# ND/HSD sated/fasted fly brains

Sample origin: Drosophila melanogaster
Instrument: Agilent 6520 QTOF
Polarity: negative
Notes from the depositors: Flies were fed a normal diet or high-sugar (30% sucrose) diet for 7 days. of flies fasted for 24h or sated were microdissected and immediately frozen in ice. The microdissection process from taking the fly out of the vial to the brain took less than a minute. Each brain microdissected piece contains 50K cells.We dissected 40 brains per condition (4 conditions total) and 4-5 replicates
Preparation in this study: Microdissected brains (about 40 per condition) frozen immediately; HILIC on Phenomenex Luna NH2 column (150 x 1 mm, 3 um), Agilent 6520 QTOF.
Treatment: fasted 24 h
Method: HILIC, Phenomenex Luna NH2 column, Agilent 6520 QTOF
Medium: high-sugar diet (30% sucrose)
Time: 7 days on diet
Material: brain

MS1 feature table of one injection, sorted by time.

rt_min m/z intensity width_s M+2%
2.04 115.075 8.4e2 8 -
2.04 473.288 8.2e2 13 -
2.04 367.344 7.3e2 17 -
2.04 712.321 6.5e2 11 -
2.06 597.522 2.1e3 20 -
2.06 655.579 1.5e3 29 -
2.06 156.949 1.4e3 27 -
2.06 590.491 1.2e3 35 -
2.06 767.524 9.3e2 29 -
2.06 192.902 8.8e2 41 -
2.06 610.556 8.8e2 27 -
2.06 701.506 8.6e2 15 -
2.06 375.288 8.5e2 19 -
2.06 373.274 8.1e2 9 -
2.06 679.550 7.7e2 25 -
2.06 200.130 6.5e2 20 -
2.06 722.479 6.4e2 15 -
2.08 613.542 1.9e3 29 -
2.08 756.566 1.7e3 28 -
2.08 207.165 1.7e3 25 -
2.08 439.319 1.6e3 34 -
2.08 549.534 1.4e3 22 -
2.08 98.952 1.3e3 38 -
2.08 379.295 1.1e3 22 -
2.08 138.941 1.1e3 35 -
2.08 291.227 9.3e2 8 -
2.08 293.175 9.0e2 26 -
2.08 581.526 8.7e2 27 -
2.08 585.339 7.5e2 30 -
2.08 661.519 7.1e2 8 -
2.08 675.508 6.4e2 15 -
2.09 524.275 1.8e3 32 -
2.09 575.492 1.7e3 29 -
2.09 508.476 1.7e3 24 -
2.09 577.566 1.4e3 17 -
2.09 570.469 1.3e3 18 -
2.09 338.266 1.1e3 14 -
2.09 725.512 1.1e3 34 -
2.09 226.148 7.4e2 13 -
2.11 277.221 2.0e3 15 -
2.11 585.511 1.7e3 29 48
2.11 427.358 9.2e2 21 -
2.11 654.304 8.4e2 23 -
2.11 712.312 8.3e2 13 -
2.11 728.352 8.0e2 14 -
2.11 656.578 7.7e2 19 -
2.11 435.352 6.8e2 24 -
2.13 529.461 1.7e3 30 -
2.13 308.223 1.7e3 24 -
2.13 355.168 1.5e3 20 -
2.13 832.587 1.3e3 16 -
2.13 361.197 1.2e3 25 -
2.13 507.489 1.2e3 31 -
2.13 402.311 1.1e3 9 -
2.13 768.547 8.5e2 13 -
2.13 754.552 8.2e2 13 -
2.13 784.576 8.2e2 27 -
2.13 672.473 7.9e2 28 -
2.13 580.535 7.8e2 7 -
2.13 364.355 7.6e2 33 -
2.14 389.277 1.9e3 9 -
2.14 388.276 1.5e3 31 -
2.14 758.569 1.4e3 24 -
2.14 447.147 1.3e3 8 -
2.14 534.487 1.3e3 20 -
2.14 736.400 1.2e3 18 -
2.14 525.279 8.0e2 28 -
2.14 333.227 7.7e2 20 -
2.14 554.509 7.4e2 17 -
2.14 397.343 6.6e2 24 -
2.14 326.235 6.4e2 15 -
2.16 593.582 2.1e3 21 -
2.16 567.532 1.3e3 28 -
2.16 562.517 1.2e3 30 -
2.16 391.252 1.1e3 7 -
2.16 1030.013 9.6e2 53 -
2.16 301.166 9.1e2 28 -
2.16 291.223 8.0e2 19 -
2.16 346.263 7.9e2 9 -
2.16 550.535 7.1e2 14 -
2.16 204.913 6.9e2 22 -
2.16 189.126 6.7e2 19 -
2.16 703.290 6.6e2 12 -
2.18 711.307 1.8e3 21 -
2.18 604.524 1.5e3 29 -
2.18 700.488 1.5e3 16 -
2.18 352.320 1.2e3 30 -
2.18 310.305 1.2e3 14 -
2.18 731.563 1.1e3 22 -
2.18 615.536 1.0e3 26 -
2.18 409.213 7.7e2 7 -
2.18 804.576 7.7e2 8 -
2.18 724.505 7.5e2 15 -
2.18 580.526 7.4e2 14 -
2.18 618.513 7.3e2 12 -
2.18 833.588 7.3e2 13 -
2.18 208.070 6.9e2 14 -
2.18 616.525 6.8e2 11 -
2.18 239.060 6.7e2 26 -
2.19 544.457 1.6e3 31 -
2.19 332.234 1.5e3 35 -
2.19 457.328 1.4e3 32 -
2.19 423.154 1.3e3 16 -
2.19 302.282 1.3e3 18 -
2.19 673.481 1.2e3 16 -
2.19 379.220 1.0e3 14 -
2.19 782.571 9.3e2 7 -
2.19 834.579 8.9e2 21 -
2.19 823.590 8.0e2 20 -
2.19 328.247 7.4e2 15 -
2.19 368.318 7.2e2 7 -
2.19 588.488 7.1e2 19 -
2.21 293.230 2.0e3 28 -
2.21 425.326 1.9e3 28 -
2.21 256.235 1.7e3 30 -
2.21 355.171 1.6e3 23 -
2.21 134.972 1.0e3 37 -
2.21 546.459 1.0e3 30 -
2.21 321.217 9.4e2 9 -
2.21 614.545 8.5e2 11 -
2.21 215.143 7.5e2 5 -
2.21 568.516 7.3e2 8 -
2.21 834.587 7.1e2 12 -
2.21 334.235 6.9e2 30 -
2.23 284.270 1.6e3 30 -
2.23 330.220 1.3e3 27 -
2.23 447.154 1.2e3 11 -
2.23 313.251 9.8e2 9 -
2.23 368.310 8.1e2 9 -
2.23 383.256 8.0e2 21 -
2.23 315.267 7.8e2 35 -
2.23 375.283 6.6e2 20 -
2.23 422.157 6.5e2 11 -
2.24 277.124 7.1e2 10 -
2.26 290.212 2.0e3 30 -
2.26 277.225 1.9e3 13 -
2.26 389.273 1.6e3 12 -
2.26 324.232 1.3e3 23 -
2.26 247.047 8.6e2 13 -
2.26 176.928 8.1e2 23 -
2.26 303.203 7.0e2 9 -
2.26 428.340 6.8e2 16 -
2.28 339.231 2.1e3 24 -
2.28 355.262 1.5e3 13 -
2.28 214.143 1.0e3 16 -
2.28 313.085 9.4e2 17 -
2.28 241.214 8.8e2 17 -
2.28 373.271 7.7e2 7 -
2.28 367.341 7.4e2 16 -
2.29 194.941 1.7e3 11 -
2.29 375.213 9.1e2 11 -
2.29 310.308 9.1e2 8 -
2.29 346.230 8.6e2 7 -
2.29 416.303 6.8e2 10 -
2.33 338.332 9.1e2 14 -
2.34 446.206 9.6e2 9 -
2.34 247.052 7.8e2 9 -
2.38 295.243 1.5e3 9 -
2.38 388.271 9.4e2 16 -
2.39 357.283 1.3e3 7 -
2.39 402.305 6.8e2 9 -
2.41 112.937 1.3e3 27 -
2.41 308.221 1.2e3 13 -
2.41 426.350 1.1e3 9 -
2.41 352.248 8.7e2 23 -
2.43 339.228 1.9e3 8 -
2.43 391.200 1.6e3 11 -
2.43 389.260 1.3e3 6 -
2.43 391.251 1.1e3 8 -
2.43 407.322 9.8e2 10 -
2.43 734.401 9.7e2 6 -
2.43 378.217 7.8e2 25 -
2.43 593.577 7.6e2 12 -
2.43 383.254 7.6e2 14 -
2.43 543.461 6.9e2 8 -
2.43 386.819 6.6e2 32 -
2.44 393.213 1.8e3 32 -
2.44 350.237 1.7e3 8 -
2.44 443.311 1.4e3 15 -
2.44 247.047 8.1e2 8 -
2.44 375.206 8.1e2 15 -
2.44 366.232 7.8e2 14 -
2.46 348.229 1.8e3 33 -
2.46 379.292 1.7e3 29 -
2.46 332.230 1.5e3 19 -
2.46 364.225 1.1e3 7 -
2.46 346.216 1.1e3 13 -
2.46 208.070 1.1e3 7 -
2.46 712.489 1.0e3 13 -
2.46 395.209 8.3e2 7 -
2.46 112.986 6.9e2 12 -
2.46 114.932 6.9e2 16 -
2.46 309.216 6.5e2 15 -
2.48 199.161 2.0e3 9 -
2.48 155.946 1.8e3 13 -
2.48 156.946 1.3e3 20 -
2.48 168.962 1.2e3 22 -
2.48 170.119 1.1e3 36 -
2.48 324.228 9.6e2 10 -
2.48 445.316 8.5e2 9 -
2.48 441.301 7.9e2 8 -
2.48 435.353 7.6e2 8 -
2.48 380.226 7.2e2 9 -
2.48 363.232 6.7e2 7 -
2.48 155.064 6.7e2 5 -
2.49 115.076 1.7e3 20 -
2.49 232.922 1.7e3 17 -
2.49 1031.980 1.0e3 20 -
2.49 237.099 7.9e2 8 -
2.49 827.987 7.5e2 18 -
2.49 593.584 7.1e2 7 -
2.51 174.955 2.0e3 15 -
2.51 211.133 1.6e3 12 -
2.51 351.260 1.1e3 27 -
2.51 336.896 9.9e2 12 -
2.51 285.047 9.1e2 16 -
2.51 292.889 8.7e2 9 -
2.51 349.235 6.5e2 7 -
2.51 807.989 6.4e2 50 -
2.53 328.249 1.1e3 15 -
2.53 319.153 9.5e2 7 -
2.53 461.322 6.8e2 8 -
2.53 696.311 6.5e2 21 -
2.54 248.972 2.1e3 16 -
2.54 212.076 1.9e3 18 -
2.54 691.975 1.3e3 18 -
2.54 727.992 1.3e3 16 -
2.54 496.343 1.1e3 8 -
2.54 129.091 1.1e3 47 -
2.54 1034.992 1.0e3 19 -
2.54 370.254 8.7e2 5 -
2.54 866.004 8.6e2 12 -
2.54 702.544 7.2e2 8 -
2.54 261.058 6.5e2 11 -
2.54 321.209 6.4e2 7 -
2.56 179.074 1.8e3 6 -
2.56 258.919 1.3e3 13 -
2.56 369.243 1.2e3 7 -
2.56 177.070 9.6e2 9 -
2.56 230.094 9.1e2 13 -
2.56 855.979 8.0e2 16 -
2.56 333.135 7.6e2 13 -
2.56 354.855 7.1e2 12 -
2.56 352.853 6.8e2 8 -
2.56 345.243 6.7e2 4 -
2.56 132.935 6.6e2 5 -
2.58 158.125 6.9e2 8 -
2.58 161.029 6.7e2 15 -
2.59 968.998 1.4e3 15 -
2.59 940.005 1.2e3 14 -
2.59 1010.027 9.3e2 18 -
2.59 388.815 7.4e2 17 -
2.59 183.147 7.1e2 9 -
2.59 331.234 7.1e2 8 -
2.59 112.982 7.0e2 7 -
2.61 697.482 1.9e3 10 -
2.61 795.554 1.6e3 7 -
2.61 317.222 1.0e3 7 -
2.61 700.501 1.0e3 7 -
2.61 723.497 9.8e2 12 -
2.61 832.598 9.0e2 6 67
2.61 695.463 8.1e2 14 -
2.61 725.512 7.8e2 9 -
2.61 279.168 7.7e2 8 -
2.63 812.544 1.5e3 5 -
2.63 830.596 1.5e3 5 -
2.63 697.476 1.5e3 11 -
2.63 762.532 1.4e3 6 -
2.63 699.497 1.4e3 9 -
2.63 671.463 1.4e3 6 -
2.63 768.543 1.3e3 8 -
2.63 802.566 1.2e3 6 -
2.63 429.331 9.0e2 5 -
2.63 829.574 8.7e2 6 -
2.63 786.527 8.5e2 6 -
2.63 826.548 7.6e2 7 -
2.63 854.559 6.3e2 6 -
2.64 756.571 1.4e3 11 -
2.64 828.564 8.9e2 8 -
2.64 317.215 8.8e2 8 -
2.64 688.534 7.3e2 6 -
2.64 204.124 6.4e2 10 -
2.66 852.537 6.6e2 9 -
2.66 133.052 6.5e2 16 -
2.66 693.444 6.3e2 5 -
2.68 616.324 2.1e3 6 -
2.68 504.310 2.0e3 8 -
2.68 480.310 1.4e3 6 -
2.68 550.311 1.1e3 4 -
2.68 461.269 9.8e2 4 -
2.68 460.259 9.5e2 5 -
2.68 455.222 8.2e2 5 -
2.68 437.267 7.3e2 6 -
2.68 431.221 7.2e2 6 -
2.68 429.199 6.5e2 6 -
2.68 457.233 6.5e2 5 -
2.69 481.307 7.5e2 4 -
2.69 696.320 7.2e2 11 -
2.69 518.320 6.4e2 7 -
2.71 588.296 1.7e3 9 -
2.71 506.321 1.3e3 8 -
2.73 592.592 7.9e2 8 -
2.74 134.050 7.2e2 10 -
2.76 199.168 1.0e3 8 -
2.76 784.490 8.6e2 4 -
2.78 132.934 8.0e2 9 -
2.79 285.097 1.0e3 15 -
2.81 270.878 1.2e3 14 -
2.83 826.522 1.3e3 15 52
2.84 733.580 2.2e3 11 -
2.84 466.331 7.6e2 6 -
2.84 827.513 6.6e2 15 -
2.86 752.553 1.4e3 5 -
2.86 766.534 7.7e2 7 -
2.86 764.520 7.2e2 7 -
2.88 676.525 1.8e3 8 -
2.88 696.496 7.1e2 8 -
2.88 480.312 6.7e2 4 -
2.89 674.508 1.7e3 8 -
2.89 253.216 1.3e3 5 -
2.89 790.535 7.8e2 9 -
2.89 706.987 6.9e2 19 -
2.91 798.507 1.6e3 7 -
2.91 800.494 1.0e3 12 54
2.91 796.484 9.7e2 10 -
2.91 822.500 7.1e2 9 -
2.93 684.458 1.7e3 8 -
2.93 797.509 1.2e3 10 -
2.94 824.512 1.0e3 11 -
2.96 186.972 6.7e2 40 -
2.96 285.048 6.6e2 6 -
2.99 623.572 1.5e3 10 -
2.99 208.071 1.3e3 72 -
3.01 695.310 1.6e3 11 -
3.01 336.894 8.1e2 6 -
3.03 651.603 1.1e3 23 -
3.03 668.448 8.6e2 7 -
3.06 278.248 1.0e3 19 -
3.06 682.423 6.6e2 5 -
3.08 199.169 9.7e2 29 -
3.08 710.513 7.7e2 5 -
3.08 579.345 7.3e2 10 -
3.08 254.905 7.2e2 42 -
3.09 709.524 1.5e3 11 -
3.09 192.902 9.5e2 62 -
3.09 725.497 7.1e2 7 -
3.09 120.037 6.8e2 21 -
3.09 292.891 6.7e2 37 -
3.11 227.200 6.5e2 10 -
3.13 681.493 1.6e3 13 -
3.13 609.381 1.1e3 10 -
3.13 270.878 9.7e2 11 -
3.13 678.400 9.2e2 10 -
3.13 538.255 8.6e2 6 -
3.13 563.550 7.4e2 38 -
3.14 691.975 9.2e2 108 -
3.14 697.469 7.4e2 18 -
3.14 654.395 7.0e2 5 -
3.16 210.913 1.2e3 37 -
3.16 192.069 8.0e2 13 -
3.18 235.181 1.3e3 36 -
3.18 156.948 1.2e3 20 -
3.18 581.349 9.0e2 11 -
3.18 673.519 6.7e2 8 -
3.19 176.983 1.2e3 11 -
3.19 193.058 1.0e3 13 -
3.21 722.119 9.7e2 9 -
3.21 653.464 8.9e2 11 -
3.21 417.245 8.0e2 12 -
3.21 528.303 7.7e2 12 -
3.23 285.099 1.7e3 119 -
3.23 527.307 1.3e3 13 -
3.23 134.047 1.3e3 28 -
3.23 557.341 7.9e2 13 -
3.23 354.850 7.4e2 14 -
3.23 705.554 6.5e2 10 -
3.24 281.263 1.5e3 17 -
3.24 596.333 1.1e3 20 -
3.24 285.047 7.3e2 12 -
3.24 177.043 6.5e2 24 -
3.24 352.858 6.3e2 14 -
3.26 702.545 1.1e3 18 -
3.26 121.031 9.0e2 21 -
3.26 233.044 6.7e2 17 -
3.28 193.054 1.1e3 40 -
3.28 270.882 1.0e3 21 -
3.28 156.946 8.6e2 7 -
3.29 677.525 1.4e3 10 -
3.29 713.500 1.3e3 50 -
3.29 701.530 7.7e2 21 -
3.31 603.450 1.5e3 12 -
3.31 1001.247 9.4e2 10 -
3.31 599.525 7.7e2 30 -
3.31 675.510 7.3e2 9 -
3.31 302.065 6.5e2 16 -
3.33 243.062 1.5e3 35 -
3.33 363.238 8.2e2 7 -
3.34 718.533 1.1e3 35 -
3.34 649.491 1.0e3 9 -
3.34 349.247 9.3e2 17 -
